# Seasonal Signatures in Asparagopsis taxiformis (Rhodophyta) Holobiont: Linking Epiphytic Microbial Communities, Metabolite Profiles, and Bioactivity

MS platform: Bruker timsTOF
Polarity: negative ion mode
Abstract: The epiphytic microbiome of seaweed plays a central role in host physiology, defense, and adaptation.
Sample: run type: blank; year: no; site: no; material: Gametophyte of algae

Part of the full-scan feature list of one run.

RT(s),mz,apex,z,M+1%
627,776.5424,1.2e3,-,-
627,580.3603,1.2e3,-,-
628,720.2959,1.2e3,-,-
629,813.5174,1.0e3,-,-
630,294.1800,1.3e3,-,-
631,118.9185,1.5e3,-,-
633,513.3618,1.2e3,-,-
634,495.3684,1.3e3,-,-
636,100.9338,1.4e3,-,-
636,812.5175,1.4e3,-,-
636,313.2946,1.1e3,-,-
638,776.5419,1.2e3,-,-
640,411.2578,1.4e3,-,-
641,236.9163,1.3e3,-,-
645,134.8948,1.4e3,-,-
663,758.7521,1.4e3,-,-
663,646.7856,1.4e3,-,-
663,626.7873,1.3e3,-,-
664,244.8750,1.2e3,-,-
665,779.7326,1.2e3,-,-
666,648.7695,1.2e3,-,-
668,331.8949,1.4e3,-,-
669,637.7771,1.4e3,-,-
669,768.7352,1.3e3,-,-
669,164.9786,1.1e3,-,-
670,735.7499,1.2e3,-,-
671,348.3890,1.4e3,-,-
674,351.8914,1.3e3,-,-
674,588.7972,1.2e3,-,-
674,630.7831,1.2e3,-,-
675,679.7679,1.4e3,-,-
675,295.9076,1.4e3,-,-
678,617.7771,1.4e3,-,-
681,393.8562,1.2e3,-,-
682,573.8024,1.2e3,-,-
685,272.8837,1.2e3,-,-
686,520.8188,1.3e3,-,-
688,446.8392,1.3e3,-,-
688,449.8442,1.3e3,-,-
692,405.8476,1.3e3,-,-
694,496.8165,1.3e3,-,-
705,306.8979,1.4e3,-,-
707,195.9060,1.2e3,-,-
708,156.9433,1.3e3,-,-
715,260.8928,1.1e3,-,-
716,246.9310,1.1e3,-,-
720,255.2335,1.3e3,-,-
720,361.8683,1.2e3,-,-
722,346.8480,1.2e3,-,-
723,452.8147,1.5e3,-,-
724,450.8199,1.2e3,-,-
726,330.8790,1.4e3,-,-
727,372.8632,1.3e3,-,-
727,154.9477,1.1e3,-,-
730,450.8236,1.1e3,-,-
730,116.9507,1.1e3,-,-
741,528.8009,1.4e3,-,-
745,426.8417,1.5e3,-,-
746,384.8761,1.3e3,-,-
747,330.8799,1.5e3,-,-
755,426.8411,1.2e3,-,-
756,422.8381,1.4e3,-,-
759,418.8646,1.3e3,-,-
760,573.7957,1.2e3,-,-
761,336.8901,1.4e3,-,-
762,475.8202,1.2e3,-,-
764,478.8254,1.1e3,-,-
765,300.8975,1.3e3,-,-
765,384.8764,1.1e3,-,-
769,516.7911,1.1e3,-,-
777,336.8905,1.2e3,-,-
778,341.8705,1.4e3,-,-
780,369.8566,1.3e3,-,-
781,308.8870,1.3e3,-,-
782,478.8269,1.4e3,-,-
782,378.8738,1.2e3,-,-
783,609.7903,1.4e3,-,-
785,584.7920,1.3e3,-,-
790,244.8754,1.4e3,-,-
793,368.8843,1.2e3,-,-
795,344.8543,1.4e3,-,-
800,206.1555,1.5e3,-,-
807,718.3167,1.1e3,-,-
808,116.9724,1.4e3,-,-
809,180.9266,1.3e3,-,-
817,114.9342,1.1e3,-,-
818,410.8253,1.2e3,-,-
819,269.2493,1.3e3,-,-
827,368.8843,1.3e3,-,-
829,482.8721,1.3e3,-,-
841,580.8130,1.3e3,-,-
841,734.7351,1.2e3,-,-
842,673.7656,1.5e3,-,-
842,378.8749,1.1e3,-,-
843,402.8708,1.4e3,-,-
844,238.9135,1.0e3,-,-
846,581.7873,1.1e3,-,-
848,626.7808,1.4e3,-,-
848,474.8480,1.3e3,-,-
850,442.8536,1.4e3,-,-
